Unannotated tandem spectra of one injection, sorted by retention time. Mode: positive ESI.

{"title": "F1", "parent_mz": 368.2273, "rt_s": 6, "peak_list": [[368.230, 9], [359.259, 3], [359.205, 100], [351.237, 50], [342.096, 14], [333.187, 4], [327.258, 5], [327.181, 10], [327.077, 25], [322.221, 2], [313.199, 9], [310.229, 10], [301.128, 3], [261.166, 3], [256.261, 4], [255.157, 3], [251.006, 2], [239.134, 3], [233.026, 3], [217.142, 7], [175.134, 5], [174.993, 4], [159.067, 2], [131.071, 5], [101.059, 22], [89.116, 5], [88.113, 7], [87.043, 3], [59.050, 4]]}

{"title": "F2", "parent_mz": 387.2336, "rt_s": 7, "peak_list": [[387.233, 75], [368.384, 3], [368.265, 55], [368.233, 25], [368.186, 4], [359.207, 70], [351.238, 100], [342.098, 6], [333.193, 4], [327.180, 8], [327.074, 14], [313.199, 11], [310.226, 9], [305.216, 4], [287.150, 5], [255.160, 2], [251.044, 2], [251.005, 2], [239.128, 2], [233.175, 3], [217.144, 3], [215.116, 3], [173.126, 7], [159.101, 3], [159.062, 3], [59.064, 8]]}

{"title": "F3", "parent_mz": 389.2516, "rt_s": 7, "peak_list": [[389.249, 100], [387.229, 83], [387.156, 4], [368.260, 22], [368.225, 9], [359.238, 3], [359.203, 27], [359.169, 2], [359.146, 2], [351.234, 32], [351.193, 2], [342.095, 3], [333.208, 3], [327.173, 3], [327.076, 11], [326.998, 2], [322.240, 2], [313.200, 6], [310.231, 2], [287.145, 4], [59.061, 2]]}

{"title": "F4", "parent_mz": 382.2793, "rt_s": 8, "peak_list": [[382.279, 9], [371.204, 3], [365.228, 2], [301.138, 100], [273.166, 14], [231.156, 3], [115.075, 5], [87.045, 4], [59.052, 3]]}

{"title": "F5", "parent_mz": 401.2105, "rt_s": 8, "peak_list": [[382.321, 4], [382.290, 6], [382.261, 15], [382.233, 11], [382.209, 4], [371.293, 3], [371.210, 3], [371.196, 3], [365.239, 7], [365.215, 5], [347.238, 3], [301.141, 100], [273.168, 16], [231.156, 9], [203.127, 5], [173.117, 2], [59.064, 5]]}

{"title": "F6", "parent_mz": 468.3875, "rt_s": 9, "peak_list": [[451.375, 4], [412.396, 5], [412.294, 100], [412.250, 13], [401.329, 5], [401.214, 15], [401.170, 6], [395.264, 87], [382.291, 6], [382.249, 31], [376.318, 2], [371.194, 5], [367.275, 16], [365.217, 2], [337.239, 6], [329.248, 3], [314.966, 2], [301.141, 78], [291.221, 5], [283.175, 17], [279.183, 4], [273.170, 6], [261.169, 4], [233.171, 5], [231.158, 8], [221.137, 6], [203.132, 5], [175.134, 22], [173.075, 3], [133.086, 6], [101.064, 2], [89.060, 2], [87.044, 3]]}

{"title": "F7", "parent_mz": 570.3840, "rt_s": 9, "peak_list": [[570.379, 67], [468.398, 31], [468.372, 40], [468.320, 100], [468.278, 28], [468.228, 8], [451.353, 11], [412.326, 6], [412.289, 85], [412.217, 7], [401.221, 22], [395.264, 83], [382.278, 14], [382.262, 5], [382.234, 10], [377.250, 4], [371.221, 3], [371.198, 5], [367.268, 13], [337.225, 5], [301.143, 54], [291.222, 5], [289.193, 6], [283.177, 34], [279.174, 4], [273.167, 5], [261.170, 10], [233.175, 12], [231.160, 5], [217.142, 6], [203.126, 9], [175.141, 5], [175.130, 6], [159.103, 4], [133.091, 6], [101.065, 4]]}

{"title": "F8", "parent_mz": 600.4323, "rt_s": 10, "peak_list": [[583.408, 18], [570.471, 6], [570.441, 11], [570.385, 100], [468.384, 30], [468.360, 4], [468.328, 52], [468.285, 32], [451.365, 7], [415.269, 5], [415.253, 25], [412.357, 3], [412.289, 76], [412.214, 3], [401.223, 7], [395.260, 69], [382.277, 13], [382.240, 10], [367.280, 8], [365.217, 8], [301.139, 38], [283.171, 19], [279.185, 4], [273.171, 10], [261.168, 3], [245.144, 2], [233.171, 3], [221.135, 6], [217.147, 5], [217.136, 5], [203.128, 5], [177.113, 5], [175.132, 16], [159.100, 7], [133.083, 13], [101.059, 4]]}

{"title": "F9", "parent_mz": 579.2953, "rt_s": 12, "peak_list": [[579.294, 10], [556.445, 15], [556.379, 66], [539.409, 2], [528.375, 21], [511.353, 5], [371.226, 4], [301.141, 100]]}

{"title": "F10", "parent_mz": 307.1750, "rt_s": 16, "peak_list": [[290.257, 15], [290.180, 28], [290.141, 6], [290.124, 6], [289.180, 6], [272.162, 6], [272.137, 9], [265.150, 15], [265.126, 3], [246.991, 27], [228.185, 11], [224.137, 5], [224.118, 11], [224.077, 5], [220.958, 38], [220.167, 44], [199.085, 18], [163.024, 12], [156.089, 5], [149.012, 11], [134.088, 19], [127.082, 4], [59.060, 100]]}

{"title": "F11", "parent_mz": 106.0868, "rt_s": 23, "peak_list": [[88.071, 87], [70.063, 100], [68.048, 4], [65.014, 2], [55.039, 2]]}

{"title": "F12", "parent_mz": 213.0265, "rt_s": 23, "peak_list": [[213.025, 34], [187.149, 3], [187.103, 3], [186.994, 100], [155.119, 5], [124.937, 2]]}

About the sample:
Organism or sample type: Mus musculus
Material: lipid standards
Run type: standard
Method: QTOF positive mode
Title: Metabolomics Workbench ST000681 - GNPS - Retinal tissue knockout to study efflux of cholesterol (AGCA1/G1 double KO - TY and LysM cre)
